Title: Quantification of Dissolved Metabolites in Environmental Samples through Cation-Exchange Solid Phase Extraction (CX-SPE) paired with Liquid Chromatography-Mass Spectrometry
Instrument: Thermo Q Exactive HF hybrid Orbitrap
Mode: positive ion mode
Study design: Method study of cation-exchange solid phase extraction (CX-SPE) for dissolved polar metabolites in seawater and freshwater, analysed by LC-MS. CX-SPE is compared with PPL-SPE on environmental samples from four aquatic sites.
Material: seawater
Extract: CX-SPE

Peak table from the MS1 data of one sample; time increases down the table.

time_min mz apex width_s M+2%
10.84 114.103 5.5e4 10 -
10.84 128.119 3.1e4 14 -
10.84 133.061 3.1e4 12 -
10.84 116.082 2.4e4 14 -
10.84 155.093 1.9e4 7 -
10.84 130.134 1.9e4 7 -
10.84 137.108 1.8e4 32 -
10.84 170.093 1.7e4 13 -
10.84 88.088 1.7e4 8 -
10.86 124.040 3.9e4 18 -
10.86 175.072 2.6e4 17 -
10.86 155.043 1.8e4 12 -
10.87 137.038 4.6e4 13 -
10.87 233.125 3.1e4 15 -
10.87 348.126 2.6e4 13 -
10.87 133.064 2.4e4 38 -
10.91 206.103 2.0e4 26 -
10.92 252.145 1.1e5 23 -
10.92 515.988 1.8e4 49 -
10.92 239.149 1.6e4 62 -
10.94 130.050 9.4e4 21 -
10.94 169.109 2.5e4 8 -
10.94 189.114 1.9e4 85 -
10.95 196.061 3.7e4 9 -
10.97 179.065 3.3e4 75 -
10.97 336.181 1.7e4 22 -
10.97 209.154 1.5e4 44 -
10.99 169.059 1.8e4 18 -
10.99 132.066 1.7e4 17 -
11.02 106.053 4.1e4 79 -
11.02 128.071 2.0e4 38 -
11.02 233.112 1.9e4 180 -
11.03 112.040 2.3e4 88 -
11.03 380.174 1.6e4 19 -
11.07 274.996 2.1e4 9 -
11.08 117.055 2.6e4 12 -
11.08 135.044 1.9e4 21 -
11.11 234.918 6.3e4 41 -
11.11 122.060 1.7e4 44 -
11.11 340.042 1.5e4 16 -
11.13 296.053 5.7e4 59 -
11.13 292.877 1.7e4 11 -
11.13 615.262 1.6e4 11 -
11.16 245.113 5.8e4 12 -
11.16 475.706 1.5e4 8 -
11.18 274.911 3.1e4 21 -
11.18 313.997 1.9e4 160 -
11.18 422.185 1.9e4 28 -
11.18 243.150 1.6e4 21 -
11.19 144.928 8.2e4 60 -
11.19 168.946 5.7e4 44 -
11.21 225.087 1.7e4 16 -
11.21 159.113 1.6e4 19 -
11.26 136.022 5.7e4 35 -
11.27 113.108 1.2e5 4 -
11.27 103.087 8.3e4 7 -
11.27 102.067 7.6e4 4 -
11.27 114.103 7.5e4 6 -
11.27 130.098 6.9e4 5 -
11.27 99.092 6.1e4 4 -
11.27 154.098 4.8e4 4 -
11.27 213.094 4.8e4 18 -
11.27 144.077 3.9e4 11 -
11.27 128.118 3.5e4 5 -
11.27 139.097 3.4e4 7 -
11.27 170.093 3.0e4 5 -
11.27 135.056 2.0e4 42 -
11.27 160.108 1.9e4 6 -
11.27 170.129 1.7e4 9 -
11.27 177.114 1.7e4 8 -
11.27 155.082 1.6e4 24 -
11.27 134.071 1.6e4 24 -
11.31 416.374 1.7e4 25 -
11.32 73.066 1.5e4 14 -
11.34 419.002 2.9e4 9 -
11.34 296.045 1.9e4 24 -
11.37 151.062 4.1e4 12 -
11.37 384.222 2.0e4 13 -
11.37 438.830 1.6e4 55 -
11.39 352.059 5.5e4 18 -
11.39 208.935 1.5e4 6 -
11.40 608.108 2.6e4 18 -
11.42 133.063 2.3e4 12 -
11.43 474.997 5.9e4 18 -
11.43 382.878 4.1e4 32 -
11.43 564.144 4.0e4 16 -
11.43 140.034 2.9e4 90 -
11.43 266.173 2.7e4 27 -
11.43 261.121 2.6e4 21 -
11.43 150.113 1.9e4 21 -
11.43 434.039 1.6e4 8 -
11.43 131.126 1.6e4 22 -
11.43 642.121 1.5e4 8 -
11.45 453.015 1.1e5 15 -
11.45 397.020 9.6e4 23 -
11.45 431.014 7.6e4 141 -
11.45 294.952 6.5e4 257 -
11.45 338.870 3.7e4 19 -
11.45 316.189 3.2e4 22 -
11.45 219.048 3.1e4 21 -
11.45 586.126 3.0e4 16 -
11.45 399.891 2.4e4 30 -
11.45 412.993 2.0e4 19 -
11.45 230.150 2.0e4 193 -
11.45 722.510 2.0e4 105 -
11.45 664.103 2.0e4 13 -
11.45 530.992 1.8e4 12 -
11.45 578.275 1.8e4 48 -
11.45 413.267 1.8e4 89 -
11.45 515.988 1.6e4 10 -
11.47 365.106 1.2e5 17 -
11.47 193.095 9.5e4 18 -
11.47 164.007 8.5e4 729 -
11.47 413.988 7.4e4 176 -
11.47 141.047 6.4e4 21 -
11.47 161.129 5.0e4 155 -
11.47 416.848 4.4e4 13 -
11.47 474.894 3.4e4 15 -
11.47 478.866 2.4e4 19 -
11.47 509.011 2.4e4 11 -
11.47 162.076 2.4e4 12 -
11.47 176.092 2.1e4 19 -
11.47 486.020 2.0e4 8 -
11.47 416.029 1.7e4 16 -
11.47 274.932 1.7e4 6 -
11.47 402.885 1.6e4 17 -
11.47 397.974 1.6e4 5 -
11.48 245.079 7.0e4 53 -
11.48 396.917 4.3e4 17 -
11.48 134.081 2.0e4 49 -
11.48 563.998 1.6e4 10 -
11.50 82.946 4.0e4 201 -
11.50 391.961 2.7e4 17 -
11.50 139.098 1.9e4 38 -
11.50 123.067 1.8e4 19 -
11.50 454.018 1.7e4 11 -
11.51 400.888 9.4e4 29 -
11.51 356.881 6.8e4 21 -
11.51 291.069 4.5e4 14 -
11.51 140.057 4.3e4 19 -
11.51 279.903 2.6e4 74 -
11.51 172.097 1.9e4 21 -
11.51 181.097 1.5e4 34 -
11.53 106.050 1.1e5 21 -
11.53 92.071 3.4e4 318 -
11.53 130.098 3.4e4 20 -
11.53 116.082 2.3e4 20 -
11.53 140.038 2.0e4 16 -
11.53 210.098 2.0e4 19 -
11.53 156.113 2.0e4 15 -
11.53 88.040 1.9e4 18 -
11.53 152.118 1.9e4 23 -
11.53 160.108 1.7e4 25 -
11.55 250.178 2.4e4 85 -
11.55 127.051 1.9e4 42 -
11.55 91.042 1.9e4 46 -
11.55 384.222 1.8e4 146 -
11.55 351.992 1.8e4 19 -
11.55 122.027 1.6e4 14 -
11.56 130.134 2.2e4 15 -
11.56 88.088 1.5e4 20 -
11.58 210.998 2.9e4 13 -
11.58 280.900 1.7e4 68 -
11.58 150.092 1.7e4 47 -
11.58 515.988 1.6e4 22 -
11.58 536.166 1.5e4 8 -
11.59 225.087 2.3e4 19 -
11.59 150.014 1.7e4 14 -
11.61 489.991 1.8e4 24 -
11.61 397.399 1.6e4 7 -
11.63 189.124 3.1e4 19 -
11.63 135.044 1.5e4 25 -
11.64 114.103 5.4e4 17 -
11.64 141.074 2.6e4 4 -
11.64 169.109 2.3e4 6 -
11.64 153.114 2.3e4 6 -
11.64 144.113 2.0e4 4 -
11.64 133.063 1.8e4 13 -
11.66 467.147 2.0e4 67 -
11.66 93.035 1.6e4 14 -
11.67 155.093 2.0e4 5 -
11.67 121.076 1.6e4 52 -
11.69 102.067 5.6e4 18 -
11.73 175.108 1.5e4 17 -
11.76 401.888 1.8e4 52 -
11.79 76.040 1.2e5 17 -
11.81 130.050 4.1e4 17 -
11.81 120.004 1.9e4 13 -
11.82 103.051 1.2e5 10 -
11.82 132.077 8.5e4 10 -
11.82 117.066 8.0e4 14 -
11.82 134.097 1.8e4 21 -
11.82 68.050 1.7e4 19 -
11.84 112.062 5.4e4 9 -
11.84 84.045 4.6e4 17 -
11.84 87.045 2.5e4 13 -
11.84 144.081 1.7e4 26 -
11.84 108.045 1.6e4 23 -
11.84 106.066 1.6e4 24 -
11.86 120.056 2.7e4 17 -
11.86 133.064 2.1e4 29 -
11.86 192.025 2.0e4 14 -
11.86 184.074 1.7e4 13 -
11.91 120.081 1.5e4 26 -
11.91 151.050 1.5e4 51 -
11.92 136.022 6.3e4 49 -
11.92 360.150 3.3e4 44 -
11.99 378.863 2.8e4 93 -
11.99 393.291 1.7e4 65 -
11.99 232.912 1.6e4 52 -
12.00 336.862 2.1e4 100 -
12.05 240.919 3.4e4 67 -
12.05 135.102 1.6e4 17 -
12.05 167.107 1.5e4 43 -
12.07 218.937 8.8e4 100 -
12.07 300.885 7.3e4 63 -
12.07 276.895 2.5e4 33 -
12.07 178.009 2.4e4 16 -
12.07 199.991 1.9e4 16 -
12.07 304.900 1.6e4 74 -
12.09 134.045 4.8e4 17 -
12.10 242.223 1.7e4 52 -
12.10 340.042 1.6e4 18 -
12.12 176.103 5.3e4 19 -
12.12 352.047 2.3e4 58 -
12.12 198.085 2.2e4 17 -
12.15 213.094 3.1e4 28 -
12.17 316.023 1.8e4 7 -
12.17 137.108 1.6e4 12 -
12.18 347.139 4.9e4 11 -
12.18 322.867 2.7e4 57 -
12.20 118.062 6.2e4 9 -
12.20 274.996 3.9e4 12 -
12.23 201.033 6.5e4 12 -
12.23 157.950 1.9e4 7 -
12.23 209.154 1.6e4 351 -
12.25 223.015 1.7e4 7 -
12.25 103.062 1.6e4 29 -
12.25 678.997 1.5e4 29 -
12.26 216.097 1.9e4 19 -
12.30 128.119 2.7e4 6 -
12.30 335.979 1.9e4 204 -
12.30 86.072 1.7e4 39 -
12.30 170.129 1.6e4 7 -
12.33 113.108 9.6e4 8 -
12.33 102.067 6.8e4 6 -
12.33 114.103 6.3e4 6 -
12.33 130.098 4.8e4 6 -
12.33 130.134 3.6e4 7 -
12.33 116.082 3.1e4 7 -
12.33 139.098 3.0e4 9 -
12.33 167.093 2.9e4 21 -
12.33 100.051 2.3e4 47 -
12.33 88.088 2.2e4 10 -
12.33 141.102 2.1e4 31 -
12.33 152.118 1.9e4 22 -
12.36 106.053 3.4e4 8 -
12.41 140.959 7.7e4 69 -
12.41 188.129 1.5e4 8 -
12.46 133.063 1.6e4 12 -
12.46 536.166 1.5e4 11 -
12.55 587.250 3.8e4 73 -
12.55 106.053 3.7e4 197 -
12.58 124.100 1.7e4 19 -
12.59 329.280 1.5e4 24 -
12.61 133.064 1.7e4 8 -
12.61 98.985 1.6e4 267 -
12.64 204.033 3.3e4 24 -
12.64 437.102 2.7e4 10 -
12.64 187.006 2.6e4 19 -
12.64 460.126 1.7e4 6 -
12.64 610.216 1.6e4 8 -
12.64 477.105 1.5e4 9 -
12.66 461.129 8.3e4 9 -
12.66 181.034 7.6e4 309 -
12.66 398.125 2.8e4 11 -
12.66 505.093 2.6e4 11 -
12.66 545.111 1.8e4 6 -
12.68 371.187 1.2e5 11 -
12.68 483.111 8.5e4 11 -
12.68 435.105 8.3e4 11 -
12.68 393.120 6.4e4 10 -
12.68 337.154 3.9e4 11 -
12.68 379.150 3.6e4 9 -
12.68 374.195 2.8e4 10 -
12.68 457.087 2.5e4 10 -
12.68 731.303 2.4e4 6 -
12.68 527.159 2.0e4 22 -
12.68 89.042 1.9e4 8 -
12.70 588.233 9.7e4 10 -
12.71 543.162 2.3e4 8 -
12.73 521.181 3.4e4 8 -
12.76 102.067 4.4e4 5 -
12.76 311.057 3.5e4 10 -
12.76 130.098 2.9e4 7 -
12.76 139.098 2.1e4 14 -
12.76 422.075 2.0e4 8 -
12.76 141.066 1.7e4 36 -
12.76 152.118 1.6e4 8 -
12.76 85.040 1.5e4 40 -
12.78 127.025 7.9e4 12 -
12.78 355.021 3.0e4 10 -
12.78 286.956 2.1e4 11 -
12.78 458.052 1.5e4 9 -
12.79 238.977 7.0e4 13 -
12.79 294.969 6.8e4 12 -
12.79 378.111 5.0e4 12 -
12.79 400.093 4.9e4 11 -
12.79 333.039 3.9e4 9 -
12.79 184.980 1.9e4 21 -
12.79 352.928 1.6e4 8 -
12.79 244.972 1.5e4 10 -
12.81 246.964 3.9e4 12 -
12.81 204.979 2.8e4 11 -
12.81 172.025 2.4e4 10 -
12.81 133.064 1.8e4 29 -
12.81 157.134 1.8e4 159 -
12.81 383.011 1.7e4 8 -
12.83 170.012 2.5e4 12 -
12.84 334.962 2.4e4 13 -
12.84 587.751 2.2e4 86 -
12.84 195.013 2.1e4 13 -
12.84 190.008 1.7e4 10 -
12.86 278.969 2.4e4 12 -
12.97 209.013 2.1e4 182 -
12.97 200.969 1.9e4 176 -
12.97 352.047 1.9e4 40 -
12.97 378.863 1.5e4 40 -
12.99 336.862 1.6e4 57 -
13.01 356.881 1.5e4 72 -
13.01 374.029 1.5e4 54 -
13.02 78.956 5.1e4 193 -
13.04 252.026 4.0e4 93 -
13.04 322.867 2.0e4 83 -
13.04 276.895 1.5e4 82 -
13.06 402.016 2.9e4 82 -
13.06 340.042 1.8e4 91 -
13.07 212.033 1.1e5 162 -
13.07 166.975 6.7e4 162 -
13.07 316.015 1.5e4 36 -
13.12 256.059 5.5e4 164 -
13.12 294.874 1.6e4 79 -
13.12 430.024 1.6e4 20 -
13.16 170.097 1.8e4 121 -
13.17 296.053 6.6e4 88 -
13.17 357.990 1.7e4 83 -
13.22 113.108 8.0e4 9 -
13.22 102.067 4.7e4 9 -
13.22 99.092 4.2e4 10 -
13.22 114.103 3.6e4 7 -
13.22 130.098 3.4e4 6 -
13.22 130.134 2.3e4 7 -
13.22 153.114 2.0e4 7 -
13.22 116.082 1.9e4 8 -
13.22 88.088 1.9e4 13 -
13.22 139.098 1.8e4 33 -
13.22 152.118 1.6e4 16 -
13.26 124.100 1.5e4 24 -
13.31 317.997 1.7e4 83 -
13.31 133.064 1.7e4 11 -
13.37 213.094 2.3e4 22 -
13.37 146.926 2.0e4 88 -
13.39 178.993 3.6e4 27 -
13.39 200.975 2.8e4 25 -
13.39 232.912 2.0e4 90 -
13.41 208.939 1.5e4 34 -
13.50 180.982 1.7e4 160 -
13.52 290.884 2.4e4 83 -
13.52 164.971 1.6e4 135 -
13.54 322.911 2.7e4 93 -
13.59 214.984 2.5e4 166 -
13.59 222.950 1.7e4 138 -
13.60 226.905 3.2e4 83 -
13.60 184.920 2.7e4 87 -
13.60 120.941 1.9e4 89 -
13.67 362.024 5.4e4 88 -
13.67 292.877 4.5e4 83 -
13.67 296.919 3.4e4 85 -
13.68 198.965 2.0e4 13 -
13.68 194.998 1.7e4 183 -
13.72 73.066 1.6e4 122 -
13.77 230.917 4.5e4 95 -
13.77 260.981 2.8e4 12 -
13.77 162.929 1.9e4 87 -
13.78 422.870 1.9e4 90 -
13.80 178.986 3.3e4 181 -
13.83 540.211 1.6e4 66 -
13.86 164.930 2.8e4 69 -
13.88 114.103 2.1e4 6 -
13.90 70.041 1.6e4 18 -
13.91 274.911 1.3e5 85 -
13.91 246.965 5.2e4 14 -
13.91 250.892 4.3e4 84 -
13.91 268.947 4.1e4 12 -
13.91 287.992 1.6e4 14 -
13.91 308.939 1.6e4 9 -
13.93 340.883 5.0e4 83 -
13.93 129.957 3.0e4 88 -
13.93 130.958 1.8e4 97 -
13.95 208.934 3.4e4 112 -
